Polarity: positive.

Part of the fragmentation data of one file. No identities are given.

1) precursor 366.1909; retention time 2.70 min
Intense, over 25% at m/z 140.0702, 171.1163, 199.1121, 246.1492, 264.1600.
Moderate, 5 to 25% at m/z 107.0857, 157.1006, 196.0965, 205.8240, 217.1208.

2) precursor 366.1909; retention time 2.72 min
Intense, over 25% at m/z 63.0642, 91.0540, 93.0695, 105.0702, 182.0306, 204.1104.

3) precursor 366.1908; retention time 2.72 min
Intense, over 25% at m/z 246.1499, 264.1605.
Moderate, 5 to 25% at m/z 107.0855, 107.9251, 113.9305, 131.9982, 133.1017, 196.0966, 217.1233, 304.2511.

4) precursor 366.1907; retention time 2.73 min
Intense, over 25% at m/z 68.0498, 79.0544, 91.0542, 105.0697, 111.8726, 132.0797, 198.8880, 217.9999, 221.0531.

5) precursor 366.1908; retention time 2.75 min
Intense, over 25% at m/z 107.0853, 171.1168, 246.1488, 264.1593, 294.0360.
Moderate, 5 to 25% at m/z 73.9518, 131.9573, 217.1232.

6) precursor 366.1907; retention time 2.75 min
Intense, over 25% at m/z 54.0203, 79.0544, 132.0803, 176.0263, 177.1852, 221.0540.

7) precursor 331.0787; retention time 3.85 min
Intense, over 25% at m/z 59.0735, 68.5367, 69.9340, 98.6745, 102.4689, 111.4225, 303.4056.

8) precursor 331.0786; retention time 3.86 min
Intense, over 25% at m/z 74.9964, 79.9786, 90.9251, 168.9869, 202.0121, 221.0555, 275.9312.

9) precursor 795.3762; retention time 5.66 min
Intense, over 25% at m/z 98.9841, 127.0388.
Moderate, 5 to 25% at m/z 57.0337, 69.0336, 81.0335, 99.0440, 109.0283.
Faint, up to 5% at m/z 71.0492, 85.0284, 97.0284.

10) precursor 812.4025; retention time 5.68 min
Intense, over 25% at m/z 98.9842, 127.0387.
Moderate, 5 to 25% at m/z 57.0336, 69.0334, 81.0335, 99.0439, 109.0284.
Faint, up to 5% at m/z 85.0284, 215.0379, 215.0632.

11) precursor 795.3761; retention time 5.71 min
Intense, over 25% at m/z 98.9842, 127.0388.
Moderate, 5 to 25% at m/z 57.0338, 69.0336, 81.0335, 99.0441, 109.0284.
Faint, up to 5% at m/z 71.0492, 85.0286, 97.0284.

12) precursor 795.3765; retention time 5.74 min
Intense, over 25% at m/z 98.9842, 127.0389.
Moderate, 5 to 25% at m/z 57.0337, 69.0336, 81.0336, 99.0442, 109.0284.
Faint, up to 5% at m/z 71.0491, 85.0285, 97.0286.
